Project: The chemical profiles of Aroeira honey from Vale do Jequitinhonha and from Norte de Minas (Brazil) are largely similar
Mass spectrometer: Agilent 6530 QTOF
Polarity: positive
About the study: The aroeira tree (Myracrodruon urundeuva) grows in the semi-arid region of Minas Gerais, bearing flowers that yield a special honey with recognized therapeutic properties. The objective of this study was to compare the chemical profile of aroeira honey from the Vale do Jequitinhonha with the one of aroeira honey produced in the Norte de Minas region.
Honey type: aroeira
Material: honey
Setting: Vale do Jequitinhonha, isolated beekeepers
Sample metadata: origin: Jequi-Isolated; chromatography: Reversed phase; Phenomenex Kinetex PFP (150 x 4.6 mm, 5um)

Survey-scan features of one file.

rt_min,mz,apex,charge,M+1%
3.05,144.981,1.7e3,-,-
3.05,249.042,1.0e3,-,-
3.05,280.996,1.0e3,-,-
3.05,289.050,9.9e2,-,-
3.05,283.004,9.5e2,-,-
3.05,231.020,8.6e2,-,-
3.06,144.066,3.2e3,-,-
3.06,140.962,1.3e3,-,-
3.06,207.029,1.2e3,-,-
3.06,112.995,1.0e3,-,-
3.06,342.143,8.6e2,-,-
3.07,244.942,2.0e3,-,-
3.07,133.929,1.2e3,-,-
3.07,288.109,8.8e2,-,-
3.08,318.129,1.9e3,-,-
3.08,261.096,1.5e3,-,-
3.08,641.099,8.9e2,-,-
3.08,158.082,8.8e2,-,-
3.09,216.978,2.0e3,-,-
3.09,322.150,1.4e3,-,-
3.09,125.024,1.3e3,-,-
3.09,239.017,8.6e2,-,-
3.10,393.102,2.7e3,-,-
3.10,130.051,1.7e3,-,-
3.10,264.995,1.1e3,-,-
3.10,314.086,2.7e3,-,-
3.10,393.098,2.6e3,-,-
3.10,145.049,2.3e3,-,-
3.10,100.933,1.8e3,-,-
3.10,244.940,1.7e3,-,-
3.10,109.052,1.7e3,-,-
3.10,172.060,1.2e3,-,-
3.10,364.093,8.8e2,-,-
3.11,298.115,2.4e3,-,-
3.11,156.101,1.5e3,-,-
3.12,121.030,2.4e3,-,-
3.12,168.957,1.2e3,-,-
3.12,174.114,1.0e3,-,-
3.13,161.061,2.0e3,-,-
3.13,254.995,1.7e3,-,-
3.13,122.964,1.4e3,-,-
3.13,160.096,1.2e3,-,-
3.13,120.042,1.0e3,-,-
3.14,161.066,2.3e3,-,-
3.14,143.020,1.4e3,-,-
3.14,441.802,1.1e3,-,-
3.14,182.999,1.1e3,-,-
3.14,156.961,9.6e2,-,-
3.15,289.092,2.0e3,-,-
3.15,260.115,1.9e3,-,-
3.15,441.298,1.2e3,-,-
3.15,303.123,1.2e3,-,-
3.15,309.123,8.8e2,-,-
3.16,245.121,1.7e3,-,-
3.16,198.113,1.5e3,-,-
3.16,180.975,1.5e3,-,-
3.16,250.085,9.5e2,-,-
3.16,325.271,9.3e2,-,-
3.17,124.991,1.4e3,-,-
3.17,286.090,1.0e3,-,-
3.17,106.973,9.5e2,-,-
3.18,212.925,1.7e3,-,-
3.19,236.149,1.4e3,-,-
3.19,247.079,1.1e3,-,-
3.19,427.077,1.0e3,-,-
3.20,167.032,1.8e3,-,-
3.20,166.958,1.5e3,-,-
3.20,129.055,1.1e3,-,-
3.20,349.069,9.8e2,-,-
3.20,141.959,9.3e2,-,-
3.21,122.056,1.1e3,-,-
3.21,249.045,1.1e3,-,-
3.21,150.112,1.0e3,-,-
3.21,246.132,1.6e3,-,-
3.21,318.132,9.3e2,-,-
3.21,382.150,8.8e2,-,-
3.21,234.990,8.8e2,-,-
3.21,291.113,8.7e2,-,-
3.22,162.075,1.6e3,-,-
3.22,122.970,1.0e3,-,-
3.22,193.927,9.9e2,-,-
3.22,239.018,8.9e2,-,-
3.23,109.943,2.1e3,-,-
3.24,122.097,3.3e3,-,-
3.24,279.162,1.6e3,-,-
3.25,359.096,2.4e3,-,-
3.25,149.059,1.8e3,-,-
3.25,187.016,1.2e3,-,-
3.25,142.949,1.1e3,-,-
3.25,140.987,1.1e3,-,-
3.25,301.016,9.3e2,-,-
3.26,204.056,2.1e3,-,-
3.26,241.029,1.1e3,-,-
3.27,142.993,1.1e3,-,-
3.27,128.986,1.0e3,-,-
3.27,497.147,1.3e3,-,-
3.27,116.930,1.0e3,-,-
3.27,415.073,9.6e2,-,-
3.28,219.047,1.6e3,-,-
3.28,254.997,1.5e3,-,-
3.28,287.075,1.0e3,-,-
3.29,414.270,2.5e3,-,-
3.30,112.956,1.5e3,-,-
3.30,114.066,1.4e3,-,-
3.30,179.071,1.0e3,-,-
3.30,332.979,9.4e2,-,-
3.30,141.956,9.4e2,-,-
3.30,250.088,9.2e2,-,-
3.31,393.100,1.4e3,-,-
3.31,141.003,1.2e3,-,-
3.31,264.993,9.7e2,-,-
3.31,415.081,9.5e2,-,-
3.31,288.106,8.8e2,-,-
3.31,243.941,8.8e2,-,-
3.31,154.975,8.7e2,-,-
3.32,259.082,1.9e3,-,-
3.32,111.045,1.4e3,-,-
3.32,345.059,1.2e3,-,-
3.32,241.944,2.0e3,-,-
3.32,259.079,1.7e3,-,-
3.33,142.086,2.5e3,-,-
3.33,464.373,1.5e3,-,-
3.33,188.091,1.0e3,-,-
3.33,124.995,8.7e2,-,-
3.34,217.068,1.7e3,-,-
3.34,122.970,1.1e3,-,-
3.34,184.097,1.0e3,-,-
3.34,207.030,9.4e2,-,-
3.34,278.119,9.2e2,-,-
3.35,140.985,1.6e3,-,-
3.35,443.201,9.1e2,-,-
3.35,309.121,8.8e2,-,-
3.36,145.049,1.6e3,-,-
3.36,241.026,1.1e3,-,-
3.36,156.078,9.7e2,-,-
3.36,186.113,9.1e2,-,-
3.37,344.134,3.3e3,-,-
3.37,261.095,3.1e3,-,-
3.37,398.204,2.9e3,-,-
3.37,114.058,2.8e3,-,-
3.37,424.181,2.7e3,-,-
3.37,140.957,2.1e3,-,-
3.37,349.110,1.6e3,-,-
3.37,286.090,1.6e3,-,-
3.37,528.166,1.6e3,-,-
3.37,361.075,1.3e3,-,-
3.37,168.068,1.3e3,-,-
3.37,333.114,1.2e3,-,-
3.37,130.991,1.2e3,-,-
3.37,689.209,1.1e3,-,-
3.37,158.117,1.1e3,-,-
3.37,158.060,9.8e2,-,-
3.37,380.191,9.7e2,-,-
3.37,146.061,9.4e2,-,-
3.37,273.103,8.9e2,-,-
3.37,139.049,8.8e2,-,-
3.37,303.068,3.4e3,-,-
3.37,476.137,3.3e3,-,-
3.37,405.128,3.1e3,-,-
3.37,130.086,3.1e3,-,-
3.37,464.138,2.9e3,-,-
3.37,509.148,2.5e3,-,-
3.37,317.122,2.3e3,-,-
3.37,142.050,2.3e3,-,-
3.37,210.077,2.1e3,-,-
3.37,330.057,1.9e3,-,-
3.37,274.131,1.9e3,-,-
3.37,460.155,1.9e3,-,-
3.37,361.112,1.6e3,-,-
3.37,276.092,1.6e3,-,-
3.37,136.076,1.6e3,-,-
3.37,491.138,1.6e3,-,-
3.37,200.128,1.6e3,-,-
3.37,107.049,1.5e3,-,-
3.37,525.143,1.4e3,-,-
3.37,228.079,1.2e3,-,-
3.37,318.124,1.2e3,-,-
3.37,423.146,9.0e2,-,-
3.37,311.140,8.9e2,-,-
3.37,290.160,8.9e2,-,-
3.38,122.097,2.8e3,-,-
3.38,109.944,2.1e3,-,-
3.38,315.157,1.9e3,-,-
3.38,398.158,1.9e3,-,-
3.38,555.155,1.5e3,-,-
3.38,436.148,1.3e3,-,-
3.38,132.102,1.0e3,-,-
3.38,122.057,1.0e3,-,-
3.38,303.111,1.0e3,-,-
3.38,303.149,9.9e2,-,-
3.38,150.092,9.6e2,-,-
3.39,158.153,2.3e3,-,-
3.39,122.967,2.2e3,-,-
3.39,231.084,1.9e3,-,-
3.39,102.128,1.2e3,-,-
3.40,301.197,1.3e3,-,-
3.40,162.075,1.1e3,-,-
3.40,924.016,9.5e2,-,-
3.41,345.060,1.3e3,-,-
3.41,394.298,8.8e2,-,-
3.42,175.920,1.3e3,-,-
3.43,127.073,1.3e3,-,-
3.43,270.968,1.1e3,-,-
3.43,102.944,1.4e3,-,-
3.43,270.964,1.3e3,-,-
3.43,134.062,1.3e3,-,-
3.44,104.009,1.6e3,-,-
3.44,273.186,1.4e3,-,-
3.44,275.110,1.3e3,-,-
3.45,146.082,1.3e3,-,-
3.45,392.287,9.7e2,-,-
3.46,382.148,1.4e3,-,-
3.46,142.949,1.0e3,-,-
3.46,445.796,1.0e3,-,-
3.47,114.063,1.1e3,-,-
3.47,415.076,1.0e3,-,-
3.47,145.052,1.0e3,-,-
3.47,198.930,9.3e2,-,-
3.47,241.028,9.2e2,-,-
3.48,174.991,2.0e3,-,-
3.48,381.090,1.4e3,-,-
3.48,129.054,1.2e3,-,-
3.48,309.123,9.2e2,-,-
3.48,113.944,9.0e2,-,-
3.49,109.944,2.3e3,-,-
3.49,125.929,1.1e3,-,-
3.50,122.096,3.3e3,-,-
3.50,240.943,2.6e3,-,-
3.50,254.995,1.2e3,-,-
3.51,393.298,2.7e3,-,-
3.51,245.073,1.6e3,-,-
3.51,255.269,1.2e3,-,-
3.51,193.929,1.2e3,-,-
3.52,109.103,1.2e3,-,-
3.52,179.071,1.1e3,-,-
3.53,297.240,2.1e3,-,-
3.53,279.160,1.9e3,-,-
3.53,273.182,1.2e3,-,-
3.53,145.008,1.1e3,-,-
3.53,313.178,8.8e2,-,-
3.54,234.149,1.7e3,-,-
3.54,186.967,1.0e3,-,-
3.54,271.266,9.3e2,-,-
3.55,126.968,1.3e3,-,-
3.55,168.954,1.0e3,-,-
3.56,167.033,1.7e3,-,-
3.56,129.055,1.3e3,-,-
3.57,127.073,1.6e3,-,-
3.57,419.316,1.1e3,-,-
3.59,244.942,2.0e3,-,-
3.59,353.302,1.2e3,-,-
3.59,126.949,1.2e3,-,-
3.59,129.102,9.9e2,-,-
3.60,141.959,9.4e2,-,-
3.61,130.993,1.1e3,-,-
3.61,392.290,1.0e3,-,-
3.61,383.147,9.2e2,-,-
3.62,175.918,1.0e3,-,-
3.62,332.987,9.0e2,-,-
3.62,241.030,8.7e2,-,-
3.65,219.046,1.7e3,-,-
3.65,250.087,1.5e3,-,-
3.65,141.958,9.0e2,-,-
3.66,527.156,1.9e3,-,-
3.66,152.982,1.6e3,-,-
3.66,441.802,1.1e3,-,-
3.66,204.056,1.0e3,-,-
3.66,106.991,9.1e2,-,-
3.67,130.051,3.1e3,1,14
3.67,316.993,1.3e3,-,-
3.67,144.104,9.4e2,-,-
3.68,274.093,1.6e3,-,-
3.68,256.082,1.6e3,-,-
3.69,238.071,2.1e3,-,-
3.69,122.969,1.9e3,-,-
3.69,233.141,9.1e2,-,-
3.70,219.140,1.2e3,-,-
3.70,107.049,1.2e3,-,-
3.70,137.046,3.1e3,-,-
3.70,371.315,1.2e3,-,-
3.70,142.906,1.1e3,-,-
3.70,138.052,1.0e3,-,-
3.71,316.996,1.5e3,-,-
3.71,303.068,1.1e3,-,-
3.71,271.265,9.7e2,-,-
3.71,144.980,8.7e2,-,-
3.72,233.137,1.1e3,-,-
3.74,207.033,1.1e3,-,-
3.75,256.080,1.4e3,-,-
3.75,140.985,9.3e2,-,-
3.76,219.048,2.0e3,-,-
3.76,329.085,1.9e3,-,-
3.76,174.992,1.7e3,-,-
3.76,254.993,8.9e2,-,-
3.77,100.957,1.6e3,-,-
3.78,116.071,2.0e3,-,-
3.78,241.945,1.9e3,-,-
3.78,241.029,1.2e3,-,-
3.78,114.066,1.1e3,-,-
3.78,198.929,8.9e2,-,-
3.78,313.177,8.7e2,-,-
3.79,216.125,1.2e3,-,-
3.80,265.023,1.5e3,-,-
3.81,353.306,1.2e3,-,-
3.81,122.097,2.3e3,-,-
3.81,109.945,2.0e3,-,-
3.81,109.103,1.3e3,-,-
3.81,124.039,1.3e3,-,-
3.81,102.946,1.1e3,-,-
3.82,329.173,2.6e3,1,15
3.82,133.928,1.7e3,-,-
3.82,112.998,1.3e3,-,-
3.82,105.034,1.2e3,-,-
3.82,303.150,1.1e3,-,-
3.82,106.973,1.1e3,-,-
3.82,198.932,1.0e3,-,-
3.82,207.030,9.4e2,-,-
3.82,134.943,9.2e2,-,-
3.83,303.145,1.2e3,-,-
3.83,142.908,9.7e2,-,-
3.84,257.249,1.0e3,-,-
3.84,144.982,9.1e2,-,-
3.85,115.039,1.4e3,-,-
3.86,113.035,2.1e3,-,-
3.86,381.098,1.1e3,-,-
3.86,145.009,9.2e2,-,-
3.86,311.137,9.1e2,-,-
3.87,275.110,1.6e3,-,-
3.88,141.003,1.7e3,-,-
3.88,309.122,8.9e2,-,-
3.90,339.128,2.5e3,-,-
3.91,157.007,1.5e3,-,-
3.91,122.052,1.1e3,-,-
3.91,353.307,1.0e3,-,-
3.91,179.071,9.7e2,-,-
3.91,204.055,9.6e2,-,-
3.91,114.969,9.4e2,-,-
3.91,141.958,1.2e3,-,-
3.91,129.054,9.8e2,-,-
3.91,216.942,8.7e2,-,-
3.92,133.065,9.9e2,-,-
3.92,394.303,8.9e2,-,-
3.92,167.997,8.8e2,-,-
3.93,122.966,1.9e3,-,-
3.93,109.944,1.8e3,-,-
3.93,245.080,1.0e3,-,-
3.93,236.151,1.0e3,-,-
3.93,207.034,9.9e2,-,-
3.93,223.065,8.8e2,-,-
3.94,151.029,9.5e2,-,-
3.95,382.148,1.4e3,-,-
3.95,144.102,1.1e3,-,-
3.95,254.996,9.1e2,-,-
3.96,175.919,1.7e3,-,-
3.96,107.071,1.2e3,-,-
3.97,419.319,9.1e2,-,-
3.97,218.931,8.7e2,-,-
3.98,138.053,1.1e3,-,-
3.98,329.083,9.7e2,-,-
3.99,233.138,1.1e3,-,-
4.00,122.055,1.3e3,-,-
4.01,309.124,9.3e2,-,-
4.02,154.974,9.2e2,-,-
4.03,236.149,1.1e3,-,-
4.04,198.931,1.1e3,-,-
4.04,145.007,1.0e3,-,-
4.04,207.031,9.9e2,-,-
4.05,114.948,1.4e3,-,-
4.05,152.979,1.0e3,-,-
4.05,243.942,9.1e2,-,-
4.06,241.944,2.0e3,-,-
4.06,111.045,1.3e3,-,-
4.06,392.291,1.0e3,-,-
4.06,276.145,9.6e2,-,-
4.06,329.088,9.0e2,-,-
4.07,407.116,1.2e3,-,-
4.07,137.964,1.1e3,-,-
4.07,120.907,9.5e2,-,-
4.08,219.048,1.8e3,-,-
4.08,133.928,1.7e3,-,-
4.08,126.949,1.1e3,-,-
4.08,128.072,1.0e3,-,-
4.09,122.097,2.7e3,-,-
4.09,279.158,2.0e3,-,-
4.09,109.944,1.7e3,-,-
4.09,125.928,1.5e3,-,-
4.09,175.922,1.4e3,-,-
4.09,315.156,1.4e3,-,-
4.09,114.067,1.1e3,-,-
4.09,381.097,1.0e3,-,-
4.09,142.949,8.6e2,-,-
4.10,235.012,1.1e3,-,-
4.10,113.063,9.0e2,-,-
4.10,150.110,9.0e2,-,-
4.11,124.963,1.1e3,-,-
4.13,218.136,1.2e3,-,-
4.13,113.035,2.6e3,-,-
4.13,134.942,9.4e2,-,-
4.14,265.024,1.4e3,-,-
4.14,419.319,1.1e3,-,-
